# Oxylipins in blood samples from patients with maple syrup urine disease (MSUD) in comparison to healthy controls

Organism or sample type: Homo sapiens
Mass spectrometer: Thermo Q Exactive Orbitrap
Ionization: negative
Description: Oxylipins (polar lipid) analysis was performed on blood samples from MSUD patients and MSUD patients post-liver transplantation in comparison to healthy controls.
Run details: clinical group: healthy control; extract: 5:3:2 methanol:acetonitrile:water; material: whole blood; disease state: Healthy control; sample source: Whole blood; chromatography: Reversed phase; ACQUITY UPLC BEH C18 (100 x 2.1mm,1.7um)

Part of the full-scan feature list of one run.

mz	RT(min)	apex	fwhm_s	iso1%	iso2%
404.999	0.66	8.1e5	9	-	-
268.793	0.66	6.9e5	6	-	-
266.796	0.66	5.8e5	6	-	-
458.929	0.66	5.3e5	5	-	-
442.955	0.67	8.3e5	5	-	-
108.901	0.67	2.4e7	1	-	-
110.898	0.67	1.8e7	3	-	-
269.088	0.67	4.4e6	5	-	-
170.901	0.67	1.4e6	10	-	-
138.920	0.67	1.3e6	6	-	-
310.778	0.67	1.2e6	5	-	-
324.755	0.67	1.1e6	5	-	-
250.822	0.67	8.9e5	6	-	-
308.781	0.67	8.4e5	5	-	-
312.775	0.67	7.6e5	5	-	-
164.953	0.67	6.6e5	5	-	-
188.020	0.67	5.7e5	6	-	-
146.982	0.68	3.7e6	6	-	-
154.927	0.68	1.3e6	10	-	-
420.973	0.68	9.7e5	10	-	-
328.749	0.68	8.9e5	5	-	-
128.891	0.68	8.8e5	5	-	-
130.888	0.68	8.6e5	6	-	-
342.726	0.68	8.0e5	5	-	-
379.083	0.68	6.5e5	8	-	-
112.895	0.68	3.0e6	4	-	-
162.956	0.68	1.9e6	6	-	-
203.020	0.68	1.1e6	6	-	-
538.521	0.68	6.5e5	3	-	-
218.994	0.68	5.8e5	6	-	-
108.901	0.69	2.7e7	2	-	-
110.898	0.69	2.0e7	2	-	-
316.723	0.69	6.4e6	4	-	-
300.749	0.69	4.9e6	4	-	-
242.790	0.69	3.7e6	4	-	-
258.764	0.69	3.1e6	4	-	-
298.752	0.69	2.7e6	4	-	-
334.694	0.69	2.6e6	3	-	-
240.793	0.69	2.3e6	4	-	-
184.831	0.69	2.2e6	4	-	-
256.767	0.69	2.2e6	3	-	-
320.717	0.69	2.1e6	3	-	-
226.816	0.69	2.1e6	4	-	-
260.762	0.69	2.0e6	4	-	-
328.059	0.69	1.8e6	6	-	-
244.787	0.69	1.7e6	4	-	-
150.886	0.69	1.5e6	4	-	-
304.744	0.69	1.3e6	4	-	-
464.588	0.69	1.1e6	3	-	-
452.609	0.69	9.7e5	3	-	-
394.650	0.69	9.4e5	3	-	-
468.583	0.69	9.1e5	3	-	-
658.433	0.69	8.7e5	3	-	-
186.828	0.69	8.5e5	4	-	-
181.038	0.69	8.2e5	6	-	-
406.630	0.69	8.2e5	3	-	-
372.685	0.69	7.8e5	3	-	-
388.659	0.69	7.8e5	3	-	-
600.474	0.69	7.4e5	3	-	-
434.637	0.69	7.4e5	3	-	-
197.939	0.69	7.3e5	5	-	-
582.503	0.69	6.9e5	3	-	-
672.410	0.69	6.8e5	3	-	-
482.560	0.69	5.7e5	3	-	-
660.430	0.69	5.4e5	3	-	-
215.032	0.69	6.9e7	6	7	33
145.061	0.69	9.4e6	7	-	-
318.720	0.69	5.1e6	3	-	-
332.697	0.69	3.7e6	4	-	-
314.726	0.69	3.6e6	4	-	-
302.746	0.69	3.6e6	4	-	-
344.032	0.69	2.5e6	7	11	10
166.860	0.69	2.2e6	4	-	-
182.834	0.69	2.2e6	4	-	-
168.857	0.69	2.1e6	4	-	-
284.775	0.69	2.0e6	3	-	-
390.656	0.69	1.9e6	3	-	-
330.700	0.69	1.8e6	4	-	-
277.074	0.69	1.7e6	2	-	-
131.045	0.69	1.7e6	6	-	-
392.653	0.69	1.7e6	3	-	-
152.883	0.69	1.7e6	3	-	-
374.682	0.69	1.6e6	3	-	-
130.061	0.69	1.6e6	5	-	-
224.819	0.69	1.5e6	4	-	-
376.679	0.69	1.5e6	3	-	-
286.772	0.69	1.4e6	3	-	-
450.612	0.69	1.4e6	3	-	-
524.544	0.69	1.3e6	3	-	-
466.585	0.69	1.3e6	3	-	-
336.692	0.69	1.2e6	4	-	-
448.614	0.69	1.2e6	3	-	-
282.778	0.69	1.1e6	3	-	-
401.991	0.69	1.1e6	5	-	-
526.541	0.69	1.0e6	3	-	-
508.570	0.69	9.8e5	3	-	-
228.813	0.69	9.5e5	4	-	-
204.004	0.69	9.3e5	5	-	-
118.050	0.69	9.1e5	8	-	-
540.518	0.69	9.1e5	3	-	-
522.547	0.69	8.9e5	3	-	-
408.627	0.69	8.9e5	3	-	-
180.066	0.69	8.7e5	12	-	-
656.436	0.69	8.7e5	3	-	-
598.477	0.69	8.2e5	3	-	-
378.676	0.69	8.2e5	3	-	-
181.965	0.69	8.1e5	5	-	-
417.965	0.69	8.0e5	6	-	-
542.515	0.69	8.0e5	3	-	-
432.640	0.69	7.7e5	3	-	-
131.081	0.69	7.4e5	9	-	-
506.573	0.69	7.4e5	3	-	-
170.854	0.69	7.3e5	4	-	-
174.087	0.69	7.3e5	6	-	-
147.048	0.69	7.3e5	6	-	-
358.708	0.69	7.2e5	3	-	-
674.407	0.69	7.2e5	3	-	-
510.567	0.69	7.2e5	3	-	-
262.759	0.69	6.4e5	3	-	-
241.960	0.69	6.0e5	5	-	-
360.705	0.69	6.0e5	3	-	-
219.978	0.69	5.9e5	5	-	-
616.448	0.69	5.9e5	3	-	-
584.500	0.69	5.8e5	3	-	-
246.785	0.69	5.8e5	3	-	-
642.458	0.69	5.4e5	3	-	-
367.105	0.69	5.3e5	3	-	-
676.404	0.69	5.3e5	3	-	-
580.505	0.69	5.3e5	3	-	-
614.451	0.69	5.2e5	3	-	-
187.041	0.70	2.2e6	2	-	-
267.073	0.70	2.2e6	6	12	-
172.990	0.70	8.6e5	8	-	-
475.924	0.70	5.7e5	4	-	-
377.086	0.70	2.1e6	7	13	-
275.054	0.70	2.0e6	6	-	-
303.050	0.70	7.6e5	5	-	-
117.018	0.70	6.8e5	3	-	-
133.013	0.71	1.2e7	5	5	-
128.034	0.71	8.5e6	4	5	-
256.059	0.71	2.2e6	5	12	34
147.029	0.71	1.9e6	3	-	-
115.002	0.71	1.7e6	3	-	-
290.088	0.71	1.2e6	8	-	-
129.018	0.71	6.4e5	6	-	-
217.036	0.71	5.9e5	5	-	-
146.045	0.71	1.2e7	6	-	-
124.006	0.71	8.7e6	6	3	5
171.007	0.71	2.1e6	6	-	-
191.019	0.71	1.6e6	7	-	-
183.015	0.71	8.8e5	4	-	-
119.034	0.71	7.5e5	10	-	-
149.044	0.71	6.7e5	4	-	-
217.047	0.71	6.3e5	5	-	-
167.020	0.72	2.7e7	6	6	-
134.893	0.72	2.6e7	3	-	-
306.077	0.72	2.6e7	8	10	4
135.030	0.72	1.1e7	9	6	-
195.050	0.72	1.1e7	7	7	1
136.890	0.72	7.8e6	3	-	-
116.927	0.72	3.6e6	6	-	-
199.037	0.72	3.1e6	5	8	30
132.029	0.72	2.9e6	7	5	-
135.893	0.72	2.9e6	3	-	-
165.039	0.72	1.5e6	6	-	-
137.891	0.72	9.4e5	3	-	-
197.031	0.72	9.3e5	4	-	-
177.039	0.72	9.3e5	8	-	-
202.997	0.72	8.4e5	4	-	-
173.004	0.72	7.0e5	6	-	-
212.002	0.72	6.0e5	7	-	-
160.841	0.72	8.7e5	4	-	-
162.838	0.72	7.9e5	4	-	-
150.888	0.73	2.5e6	4	-	-
118.898	0.73	2.5e6	4	-	-
649.101	0.73	8.9e5	4	25	-
120.895	0.73	6.9e5	4	-	-
277.033	0.73	5.8e5	5	-	-
611.145	0.73	4.9e6	6	25	-
152.885	0.73	8.6e5	4	-	-
417.928	0.73	6.1e5	6	-	-
229.011	0.75	3.0e6	5	7	-
168.990	0.76	3.2e6	5	-	-
346.056	0.76	2.4e6	5	7	-
132.945	0.76	1.2e6	5	-	-
215.067	0.76	7.1e5	6	-	-
144.868	0.76	5.5e5	7	-	-
347.040	0.76	3.3e7	5	11	2
259.022	0.76	2.5e6	5	-	-
184.985	0.76	1.6e6	5	-	-
354.061	0.76	5.6e5	6	-	-
291.083	0.77	1.1e8	5	11	2
343.995	0.77	4.2e7	6	11	2
338.989	0.77	2.9e7	5	7	3
426.022	0.77	4.9e6	5	7	3
348.001	0.77	4.8e6	6	-	-
195.810	0.77	4.5e6	6	3	-
199.804	0.77	3.0e6	6	-	-
342.000	0.77	2.7e6	6	10	-
369.006	0.77	1.9e6	7	13	-
376.945	0.77	1.6e6	5	8	-
565.048	0.77	1.2e6	5	-	-
505.988	0.77	1.1e6	6	14	-
302.908	0.77	1.0e6	5	-	-
338.067	0.77	1.0e6	5	-	-
445.018	0.77	9.6e5	4	14	-
360.971	0.77	9.0e5	5	-	-
265.955	0.77	7.7e5	6	-	-
354.994	0.77	7.4e5	5	23	71
275.017	0.77	6.7e5	5	-	-
233.078	0.77	6.3e5	6	-	-
604.070	0.77	6.0e5	5	22	-
247.093	0.77	5.9e5	5	-	-
300.005	0.77	5.5e5	6	-	-
273.073	0.77	5.5e5	4	-	-
272.089	0.77	5.4e5	7	-	-
352.997	0.77	1.3e6	5	-	-
389.061	0.77	8.8e5	4	13	-
286.934	0.77	5.9e5	6	-	-
116.070	0.78	5.5e5	7	-	-
176.935	0.78	5.4e5	5	-	-
264.952	0.78	2.1e7	5	-	-
197.807	0.78	6.1e6	6	-	-
166.974	0.78	2.8e6	5	-	-
308.978	0.78	1.2e6	5	-	-
130.086	0.78	7.9e5	7	-	-
201.801	0.78	7.0e5	6	-	-
389.051	0.80	1.1e6	4	-	-
100.998	0.85	6.8e5	2	-	-
119.034	0.86	7.1e5	3	-	-
164.071	0.86	1.1e7	2	10	-
306.077	0.86	9.6e6	2	12	5
128.034	0.86	7.4e6	2	6	-
203.082	0.86	7.3e6	2	11	-
611.145	0.86	6.5e6	3	24	10
130.086	0.86	4.0e6	2	9	-
117.018	0.86	1.8e6	1	-	-
180.999	0.86	1.7e6	1	-	-
443.124	0.86	1.5e6	2	18	-
135.030	0.86	1.5e6	3	-	-
267.074	0.86	1.4e6	2	12	-
133.013	0.86	1.4e6	3	-	-
147.029	0.86	1.1e6	2	-	-
115.002	0.86	1.1e6	2	-	-
180.066	0.86	1.1e6	2	-	-
197.031	0.86	1.1e6	2	-	-
131.034	0.86	9.3e5	2	-	-
418.129	0.86	8.5e5	2	15	-
213.026	0.86	8.3e5	1	-	-
191.019	0.86	8.2e5	3	-	-
187.041	0.86	7.6e5	1	-	-
130.050	0.86	7.3e5	2	-	-
338.067	0.86	6.7e5	4	-	-
165.041	0.86	6.6e5	2	-	-
219.077	0.86	6.1e5	1	-	-
170.020	0.86	6.1e5	1	-	-
305.045	0.86	5.7e5	2	-	-
201.037	0.86	5.2e5	2	-	-
291.083	0.87	2.9e7	6	11	2
103.039	0.87	6.3e6	2	5	-
229.012	0.87	1.1e6	7	-	-
633.128	0.87	5.9e5	4	24	-
195.050	0.87	5.6e5	5	-	-
134.893	0.88	1.8e6	5	-	-
179.056	0.88	1.3e6	2	-	-
168.990	0.88	1.1e6	8	-	-
339.992	0.88	1.1e6	17	-	-
146.045	0.88	9.3e5	8	-	-
215.032	0.88	8.3e5	4	-	-
145.061	0.88	5.9e5	7	-	-
146.982	0.88	5.3e5	3	-	-
343.995	0.88	3.2e7	18	12	2
347.040	0.88	1.7e7	10	11	2
348.001	0.88	4.4e6	8	7	-
342.000	0.88	2.1e6	17	14	-
313.066	0.88	1.2e6	13	11	-
329.039	0.88	9.5e5	6	-	-
302.908	0.88	8.1e5	12	-	-
352.997	0.88	6.9e5	16	-	-
346.056	0.88	5.3e5	9	20	-
426.022	0.89	3.7e6	22	-	-
369.006	0.89	3.7e6	17	-	-
127.050	0.89	8.3e5	61	-	-
259.022	0.89	8.1e5	8	-	-
376.945	0.89	6.9e5	6	-	-
154.061	0.89	5.9e5	10	-	-
136.890	0.89	5.4e5	6	-	-
338.989	0.90	1.5e7	17	-	-
106.040	0.90	1.2e7	8	6	-
109.039	0.90	4.1e6	22	6	-
136.050	0.90	2.4e6	6	-	-
122.035	0.90	2.3e6	6	5	-
115.039	0.90	2.3e6	4	6	5
148.050	0.90	2.0e6	6	7	-
163.061	0.90	1.5e6	6	8	-
125.034	0.90	1.4e6	8	-	-
132.055	0.90	1.3e6	8	-	-
134.035	0.90	1.3e6	8	7	-
130.040	0.90	1.1e6	18	-	-
184.985	0.90	1.1e6	19	-	-
107.024	0.90	1.0e6	7	-	-
121.039	0.90	1.0e6	10	-	-
110.035	0.90	1.0e6	17	-	-
107.035	0.90	1.0e6	8	-	-
124.050	0.90	1.0e6	18	-	-
197.807	0.90	9.9e5	7	-	-
140.045	0.90	9.3e5	7	-	-
121.051	0.90	8.4e5	20	-	-
354.061	0.90	7.9e5	22	13	-
166.061	0.90	7.7e5	6	-	-
137.034	0.90	7.6e5	7	-	-
175.062	0.90	7.5e5	6	-	-
152.045	0.90	7.5e5	6	-	-
308.978	0.90	7.4e5	17	-	-
565.048	0.90	7.0e5	11	-	-
118.040	0.90	6.9e5	10	-	-
162.066	0.90	6.9e5	16	-	-
111.019	0.90	6.9e5	10	-	-
113.034	0.90	6.7e5	9	-	-
139.050	0.90	6.4e5	7	-	-
108.019	0.90	6.4e5	15	-	-
133.051	0.90	6.1e5	8	-	-
189.077	0.90	5.9e5	6	-	-
119.024	0.90	5.7e5	6	-	-
177.077	0.90	5.5e5	8	-	-
151.050	0.90	5.5e5	22	-	-
160.051	0.90	5.5e5	6	-	-
199.804	0.90	5.5e5	7	-	-
135.030	0.90	5.4e5	3	-	-
370.008	0.90	5.2e5	14	-	-
145.051	0.91	1.0e6	6	-	-
195.810	0.91	7.6e5	7	-	-
138.066	0.91	6.2e5	21	-	-
154.927	0.91	5.2e5	10	-	-
181.050	0.91	1.2e6	3	8	-
142.065	0.93	3.5e6	4	9	-
186.055	0.93	2.2e6	4	9	-
245.129	0.93	5.2e5	4	-	-
164.046	0.94	6.6e5	6	-	-
149.046	0.94	5.9e5	6	-	-
351.998	0.95	5.9e5	71	-	-
264.952	0.97	2.3e7	53	4	-
166.974	0.97	2.3e6	56	-	-
285.990	0.97	6.1e5	35	-	-
360.971	0.98	9.1e5	30	-	-
138.055	1.01	1.2e7	7	7	-
125.071	1.01	8.4e5	60	-	-
123.031	1.01	7.1e5	7	-	-
182.045	1.01	1.8e6	7	8	-
190.054	1.03	1.7e6	4	-	-
143.070	1.05	7.5e5	7	-	-
117.054	1.06	2.5e6	16	-	-
188.986	1.06	1.2e6	6	-	-
159.065	1.08	1.1e6	7	8	-
377.136	1.08	7.2e5	4	22	-
172.990	1.10	1.3e7	6	6	4
263.104	1.11	2.1e6	4	15	-
212.002	1.13	4.0e6	7	9	5
116.927	1.15	8.0e6	35	-	-
129.054	1.15	6.1e6	12	7	-
359.125	1.16	1.5e6	6	20	-
224.056	1.18	1.1e6	8	11	-
178.050	1.19	1.4e6	9	8	-
113.071	1.33	9.5e5	54	-	-
155.082	1.33	1.1e6	55	9	-
140.070	1.33	6.4e5	55	-	-
286.934	1.34	2.0e6	57	-	-
363.869	1.34	1.1e6	55	-	-
208.061	1.34	9.3e5	12	10	-
335.874	1.34	5.3e5	54	-	-
121.028	1.44	1.6e6	146	8	-
127.086	1.47	7.9e5	58	-	-
149.071	1.52	6.0e5	58	-	-
126.055	1.54	8.2e5	58	-	-
173.081	1.54	6.5e5	14	-	-
187.006	1.55	1.8e7	16	7	5
131.070	1.55	5.8e5	40	-	-
462.192	1.56	7.0e5	16	-	-
116.927	1.57	7.7e6	11	-	-
106.040	1.78	8.4e6	16	-	-
150.066	1.78	1.7e6	62	-	-
178.098	1.78	1.6e6	59	11	-
120.055	1.78	1.2e6	64	-	-
164.082	1.78	9.9e5	61	10	-
123.055	1.78	9.1e5	63	7	-
163.062	1.78	8.6e5	27	-	-
107.035	1.78	7.4e5	27	-	-
145.051	1.78	7.0e5	27	-	-
166.098	1.78	6.4e5	57	-	-
194.093	1.78	5.7e5	59	-	-
146.960	1.79	6.0e5	73	-	-
116.927	1.82	8.6e6	13	-	-
238.072	1.90	6.5e5	6	14	-
359.125	1.92	9.0e6	6	20	3
381.107	1.92	7.8e5	5	22	-
116.927	1.93	9.7e6	6	-	-
174.955	1.93	3.7e6	57	-	-
434.197	1.93	1.9e6	7	20	3
202.090	1.93	7.2e5	4	-	-
116.927	1.95	9.2e6	3	-	-
